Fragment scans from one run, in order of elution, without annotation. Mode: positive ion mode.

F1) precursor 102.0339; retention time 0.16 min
# MZ;intensity
56.9653;0.208
71.9522;0.148
74.0603;0.055
84.9599;1.000
97.0078;0.109

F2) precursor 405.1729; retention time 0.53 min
# MZ;intensity
76.0678;0.026
85.9112;0.024
137.0987;0.026
241.1052;0.120
405.1733;1.000

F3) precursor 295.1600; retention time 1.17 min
# MZ;intensity
86.0966;1.000
182.0818;0.074
235.1055;0.451
285.8962;0.059

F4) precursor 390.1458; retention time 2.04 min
# MZ;intensity
206.9551;0.082
257.0895;0.577
299.1007;0.130
390.1459;1.000

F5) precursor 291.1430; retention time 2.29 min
# MZ;intensity
51.0209;0.048
73.0633;0.053
231.1109;1.000
267.8844;0.127
291.1439;0.669

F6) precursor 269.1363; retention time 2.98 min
# MZ;intensity
56.9652;0.057
59.0495;0.060
70.0657;0.078
71.0493;0.081
79.0546;0.076
81.0332;0.066
81.0699;0.118
95.0859;0.156
107.0860;0.128
109.1017;0.088
119.0854;0.127
137.1652;0.078
143.0857;0.078
145.1014;0.113
147.0814;0.105
169.1017;0.110
187.1095;0.104
213.1266;0.105
233.1178;0.121
251.1268;0.094
251.1810;0.081
269.1336;1.000

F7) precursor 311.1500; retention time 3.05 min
# MZ;intensity
55.0547;0.060
81.0699;0.073
95.9892;0.048
105.0708;0.065
119.0853;0.061
122.8355;0.044
136.9298;0.045
171.1153;0.053
229.1596;0.101
229.8960;0.055
233.1537;0.056
247.1694;0.065
251.1794;0.075
265.1956;0.049
293.1732;0.067
311.1462;1.000

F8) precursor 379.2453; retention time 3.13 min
# MZ;intensity
54.9494;0.016
86.0967;0.041
115.1340;0.019
120.0811;0.046
195.8028;0.020
267.1673;0.031
379.2465;1.000

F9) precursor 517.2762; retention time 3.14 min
# MZ;intensity
70.0553;0.067
123.0902;0.064
291.0456;0.104
448.8781;0.084
517.2783;1.000

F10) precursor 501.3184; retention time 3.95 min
# MZ;intensity
109.1018;0.018
119.0855;0.017
121.0663;0.016
121.1013;0.021
159.1166;0.021
315.7925;0.019
483.2664;0.025
501.3248;1.000

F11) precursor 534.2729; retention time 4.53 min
# MZ;intensity
344.2243;0.065
360.0049;0.058
362.2325;0.555
411.2213;0.294
429.2308;0.577
447.2418;1.000
450.3331;0.057
465.2525;0.529
466.2554;0.077
483.2611;0.083
493.2463;0.307
511.2584;0.948
512.2579;0.070

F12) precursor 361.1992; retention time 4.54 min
# MZ;intensity
81.0704;0.070
93.0705;0.074
95.0856;0.150
107.0857;0.124
109.1014;0.094
119.0854;0.068
121.1013;0.123
142.9080;0.061
143.0857;0.077
145.1011;0.064
159.1169;0.102
161.1329;0.071
203.9785;0.077
241.2778;0.064
325.2151;0.069
342.2538;0.102
343.1861;0.072
343.2247;0.106
361.1990;1.000

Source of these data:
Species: Rattus norvegicus
Instrument: Q Exactive
Preparation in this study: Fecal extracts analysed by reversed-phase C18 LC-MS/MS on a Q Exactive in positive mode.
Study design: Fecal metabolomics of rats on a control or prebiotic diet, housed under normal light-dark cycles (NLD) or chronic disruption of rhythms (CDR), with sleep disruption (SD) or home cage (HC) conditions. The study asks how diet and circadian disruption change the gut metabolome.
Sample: treatment: control diet; setting: chronic disruption of rhythms; material: feces
Dataset: ONR Primary - Rat - fecal
Tags: ONR, Stool, metabolomics, sleep, GNPS
